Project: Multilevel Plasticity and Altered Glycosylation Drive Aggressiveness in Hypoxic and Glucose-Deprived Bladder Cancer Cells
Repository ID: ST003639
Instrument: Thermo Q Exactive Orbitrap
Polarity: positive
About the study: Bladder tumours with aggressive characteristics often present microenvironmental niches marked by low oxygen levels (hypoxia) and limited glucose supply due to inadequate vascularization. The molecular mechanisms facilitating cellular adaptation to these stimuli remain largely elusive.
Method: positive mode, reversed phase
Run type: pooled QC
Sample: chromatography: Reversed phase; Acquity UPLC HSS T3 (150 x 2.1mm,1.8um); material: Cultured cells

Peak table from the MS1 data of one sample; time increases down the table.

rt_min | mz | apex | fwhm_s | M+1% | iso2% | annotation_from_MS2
12.61 | 167.0338 | 8.7e5 | 7 | - | - |
12.61 | 136.0638 | 5.2e5 | 37 | - | - |
12.61 | 190.0498 | 5.2e5 | 8 | - | - | C10H8NO3+
12.68 | 136.0129 | 5.0e5 | 8 | - | - |
12.70 | 371.3153 | 1.3e6 | 9 | 22 | - | Di(2-ethylhexyl) adipate, C22H42O4 [M+H]+
12.79 | 610.1828 | 7.4e5 | 52 | - | - |
12.83 | 136.0163 | 5.4e5 | 35 | - | - |
12.88 | 401.3411 | 4.0e5 | 7 | 29 | - |
12.97 | 611.1834 | 4.1e5 | 57 | - | - |
13.03 | 338.3413 | 8.3e6 | 8 | 23 | 3 |
13.08 | 136.0118 | 5.5e5 | 11 | - | - |
13.21 | 136.0171 | 4.7e5 | 23 | - | - |
13.28 | 136.0163 | 5.7e5 | 52 | - | - |
13.37 | 137.0209 | 4.6e5 | 37 | - | - |
13.39 | 136.0126 | 6.0e5 | 24 | - | - |
13.39 | 553.5374 | 4.3e5 | 306 | - | - |
13.41 | 138.0772 | 2.9e6 | 307 | - | - | C5H8N5+
13.41 | 136.0650 | 4.0e5 | 16 | - | - |
13.48 | 135.9800 | 5.2e5 | 19 | - | - |
13.55 | 136.0289 | 6.1e5 | 20 | - | - |
13.57 | 135.9787 | 5.4e5 | 16 | 9 | - |
13.61 | 136.0310 | 7.4e5 | 23 | - | - |
13.68 | 135.9806 | 4.2e5 | 27 | - | - |
13.68 | 136.0110 | 4.1e5 | 7 | - | - |
13.70 | 136.0128 | 6.8e5 | 33 | - | - |
13.81 | 136.0290 | 4.2e5 | 19 | - | - |
13.88 | 136.0163 | 5.2e5 | 32 | - | - |
14.13 | 136.0171 | 4.6e5 | 20 | - | - |
14.22 | 565.5371 | 5.2e5 | 306 | - | - |
14.28 | 135.9800 | 5.5e5 | 12 | - | - |
14.30 | 601.5371 | 5.4e5 | 309 | - | - |
14.30 | 136.0165 | 4.7e5 | 59 | - | - |
14.44 | 74.0971 | 1.3e6 | 293 | - | - |
14.44 | 136.0635 | 5.3e5 | 108 | 8 | - |
14.46 | 137.0210 | 4.6e5 | 111 | - | - |
14.64 | 136.0166 | 5.0e5 | 15 | - | - |
14.75 | 135.9786 | 5.4e5 | 28 | - | - |
14.82 | 135.9805 | 4.6e5 | 20 | - | - |
14.93 | 136.0163 | 4.8e5 | 25 | - | - |
15.04 | 136.0167 | 5.1e5 | 23 | - | - |
15.04 | 136.0650 | 4.9e5 | 21 | - | - |
15.20 | 136.0163 | 4.5e5 | 24 | - | - |
15.42 | 135.9801 | 5.3e5 | 15 | - | - |
15.44 | 136.0647 | 4.4e5 | 20 | 9 | - |
15.49 | 706.5362 | 7.8e5 | 51 | - | - | PC 30:0, C38H76NO8P [M+H]+
15.51 | 760.5823 | 5.1e6 | 273 | 44 | 13 | PC 34:1, C42H82NO8P [M+H]+
15.51 | 104.1074 | 3.9e6 | 5 | - | - |
15.51 | 786.5978 | 2.2e6 | 273 | 48 | - | PC 36:2, C44H84NO8P [M+H]+
15.51 | 703.5730 | 1.4e6 | 4 | 43 | - |
15.51 | 782.5660 | 1.2e6 | 118 | - | - | C42H82NNaO8P+
15.51 | 734.5670 | 8.5e5 | 115 | - | - |
15.51 | 808.5817 | 7.8e5 | 90 | - | - |
15.51 | 101.0714 | 4.6e5 | 9 | - | - |
15.53 | 167.0128 | 1.7e7 | 9 | 6 | - |
15.53 | 151.0353 | 4.8e6 | 10 | 4 | 13 |
15.53 | 255.9440 | 4.7e6 | 5 | - | - |
15.53 | 163.1229 | 4.6e6 | 5 | 9 | - |
15.53 | 282.9048 | 2.9e6 | 5 | - | - |
15.53 | 173.0785 | 2.4e6 | 8 | 6 | - |
15.53 | 350.8921 | 2.0e6 | 4 | - | - |
15.53 | 296.9709 | 1.5e6 | 5 | - | - |
15.53 | 239.9664 | 1.3e6 | 6 | 12 | - |
15.53 | 152.9471 | 1.3e6 | 6 | - | - |
15.53 | 323.9314 | 1.2e6 | 4 | - | - |
15.53 | 154.0049 | 9.3e5 | 8 | - | - |
15.53 | 217.1046 | 8.9e5 | 6 | - | - |
15.53 | 385.9018 | 8.6e5 | 4 | - | - |
15.53 | 280.9929 | 8.0e5 | 6 | - | - |
15.53 | 412.8626 | 7.5e5 | 4 | - | - |
15.53 | 480.8499 | 6.3e5 | 4 | - | - |
15.53 | 266.9272 | 6.3e5 | 4 | - | - |
15.53 | 365.8676 | 5.9e5 | 5 | - | - |
15.53 | 75.1005 | 5.6e5 | 5 | - | - |
15.53 | 208.0393 | 5.5e5 | 6 | - | - |
15.53 | 152.0360 | 5.3e5 | 10 | - | - |
15.53 | 307.9537 | 5.2e5 | 4 | - | - |
15.53 | 261.1307 | 5.1e5 | 7 | - | - |
15.53 | 111.0669 | 5.1e5 | 13 | - | - |
15.55 | 125.9864 | 2.1e7 | 21 | 3 | - |
15.55 | 130.1591 | 1.5e7 | 5 | 9 | - |
15.55 | 81.5212 | 6.7e6 | 5 | - | - |
15.55 | 181.9882 | 4.8e6 | 11 | 5 | - |
15.55 | 174.1852 | 3.3e6 | 5 | 11 | - |
15.55 | 139.0179 | 2.5e6 | 11 | 5 | - |
15.55 | 270.9194 | 1.7e6 | 6 | - | - |
15.55 | 214.9175 | 1.3e6 | 5 | - | - |
15.55 | 112.9787 | 1.0e6 | 20 | - | - |
15.55 | 139.9879 | 9.9e5 | 14 | - | - |
15.55 | 311.9458 | 9.5e5 | 6 | - | - |
15.55 | 297.8802 | 7.6e5 | 5 | - | - |
15.55 | 184.9856 | 5.6e5 | 10 | - | - |
15.55 | 338.9067 | 5.1e5 | 5 | - | - |
15.55 | 339.9034 | 4.5e5 | 8 | - | - |
15.57 | 102.0343 | 1.5e7 | 14 | - | - |
15.57 | 153.9933 | 4.2e6 | 16 | - | - |
15.57 | 109.5220 | 3.9e6 | 14 | - | - |
15.57 | 97.9919 | 3.2e6 | 16 | 2 | - |
15.57 | 102.5360 | 1.3e6 | 14 | - | - |
15.57 | 111.0395 | 1.2e6 | 11 | - | - |
15.57 | 122.5474 | 9.8e5 | 8 | - | - |
15.57 | 298.8771 | 7.0e5 | 9 | - | - |
15.57 | 115.9643 | 5.6e5 | 6 | - | - |
15.57 | 366.8645 | 5.0e5 | 8 | - | - |
15.59 | 89.5073 | 6.6e6 | 10 | - | - |
15.59 | 123.0406 | 4.6e6 | 27 | 4 | 15 |
15.59 | 94.0457 | 2.8e6 | 20 | - | - |
15.59 | 301.1408 | 2.0e6 | 11 | 16 | - |
15.59 | 111.0206 | 9.5e5 | 11 | - | - |
15.59 | 109.0227 | 8.7e5 | 5 | - | - |
15.59 | 82.0145 | 6.5e5 | 33 | 13 | 18 |
15.59 | 156.9907 | 5.7e5 | 9 | - | - |
15.59 | 317.1147 | 4.6e5 | 9 | - | - |
15.59 | 82.0229 | 4.6e5 | 35 | - | - |
15.59 | 147.0309 | 4.6e5 | 7 | - | - |
15.59 | 164.0668 | 4.3e5 | 18 | - | - |
15.59 | 112.0183 | 4.2e5 | 9 | - | - |
15.59 | 190.9793 | 4.0e5 | 11 | - | - |
15.61 | 81.5213 | 7.2e6 | 32 | - | - |
15.61 | 271.9163 | 2.6e6 | 16 | 5 | - |
15.61 | 89.0089 | 1.5e6 | 38 | - | - |
15.61 | 110.5221 | 1.2e6 | 6 | - | - |
15.61 | 312.9426 | 8.7e5 | 12 | - | - |
15.61 | 124.0414 | 6.3e5 | 26 | - | - |
15.61 | 91.0281 | 5.5e5 | 17 | - | - |
15.64 | 110.0204 | 1.4e7 | 27 | - | - |
15.64 | 144.9821 | 5.9e6 | 11 | 5 | 47 |
15.64 | 152.9949 | 1.5e6 | 30 | - | - |
15.64 | 165.9829 | 6.2e5 | 16 | - | - |
15.64 | 178.9907 | 5.8e5 | 14 | - | - |
15.64 | 155.9906 | 4.8e5 | 31 | - | - |
15.64 | 205.9717 | 4.7e5 | 10 | - | - |
15.64 | 125.9644 | 4.3e5 | 28 | - | - |
15.64 | 300.9204 | 4.2e5 | 21 | - | - |
15.64 | 203.2231 | 4.0e5 | 7 | - | - |
15.66 | 145.0352 | 6.1e6 | 16 | 5 | - |
15.66 | 194.9661 | 5.8e6 | 9 | - | - |
15.66 | 166.9712 | 2.0e6 | 6 | - | - |
15.66 | 140.9513 | 6.1e5 | 35 | - | - |
15.66 | 196.9616 | 4.6e5 | 9 | - | - |
15.68 | 222.9609 | 1.1e6 | 14 | - | - |
15.68 | 109.0228 | 9.1e5 | 22 | - | - |
15.72 | 143.0396 | 4.9e7 | 20 | 4 | - |
15.72 | 231.9709 | 1.7e6 | 15 | - | - |
15.72 | 203.9761 | 1.3e6 | 15 | - | - |
15.72 | 162.0706 | 7.0e5 | 17 | - | - |
15.72 | 215.9934 | 4.6e5 | 17 | - | - |
15.74 | 154.9902 | 2.3e7 | 30 | 4 | - |
15.74 | 219.9483 | 1.9e6 | 17 | - | - |
15.74 | 138.9954 | 9.7e5 | 27 | - | - |
15.74 | 144.0236 | 9.0e5 | 23 | - | - |
15.74 | 246.9462 | 7.9e5 | 18 | - | - |
15.76 | 147.0344 | 4.0e5 | 27 | - | - |
15.78 | 247.9432 | 3.3e6 | 20 | 4 | - |
15.80 | 102.0135 | 1.3e7 | 38 | 2 | - |
15.80 | 158.0029 | 1.6e6 | 22 | - | - |
15.80 | 88.5097 | 5.4e5 | 40 | - | - |
15.82 | 99.0141 | 6.0e5 | 17 | - | - |
15.86 | 89.5074 | 8.5e6 | 11 | - | - |
15.91 | 195.9246 | 7.9e5 | 27 | - | - |
15.91 | 214.0399 | 7.6e5 | 22 | - | - |
15.91 | 99.0142 | 7.1e5 | 31 | - | - |
15.91 | 90.0090 | 5.8e5 | 32 | - | - |
15.91 | 299.9125 | 4.1e5 | 23 | - | - |
15.93 | 169.9773 | 4.1e6 | 27 | - | - |
15.93 | 111.9848 | 1.0e6 | 25 | - | - |
15.93 | 246.9354 | 9.6e5 | 23 | - | - |
15.96 | 149.9561 | 6.1e5 | 19 | - | - |
15.99 | 171.9929 | 1.6e7 | 26 | 4 | - |
15.99 | 199.9878 | 1.1e6 | 25 | - | - |
15.99 | 113.9663 | 8.9e5 | 5 | - | - |
15.99 | 136.0245 | 8.0e5 | 5 | - | - |
15.99 | 143.0426 | 5.1e5 | 6 | - | - |
15.99 | 130.9695 | 5.0e5 | 7 | - | - |
15.99 | 120.0263 | 4.0e5 | 5 | - | - |
16.01 | 169.9976 | 1.0e6 | 26 | - | - |
16.03 | 112.9562 | 1.0e6 | 40 | - | - |
16.05 | 275.8887 | 1.5e6 | 35 | - | - |
16.07 | 128.9509 | 9.8e6 | 59 | - | - |
16.07 | 89.5074 | 7.6e6 | 31 | - | - |
16.11 | 148.9770 | 9.1e6 | 25 | - | - |
16.32 | 148.9770 | 7.9e6 | 33 | - | - |
16.42 | 141.9586 | 1.5e7 | 71 | - | - |
16.61 | 79.0219 | 3.6e6 | 59 | - | - |
16.78 | 163.0389 | 6.9e6 | 63 | - | - |
16.80 | 84.0814 | 3.3e6 | 72 | - | - |
16.87 | 148.9770 | 6.1e6 | 10 | - | - |
17.25 | 89.5074 | 3.2e6 | 32 | - | - |
17.33 | 102.0135 | 4.7e6 | 9 | - | - |
17.37 | 79.0219 | 4.0e6 | 32 | - | - |
17.40 | 163.0389 | 7.6e6 | 36 | - | - |
17.63 | 148.9770 | 5.1e6 | 15 | - | - |
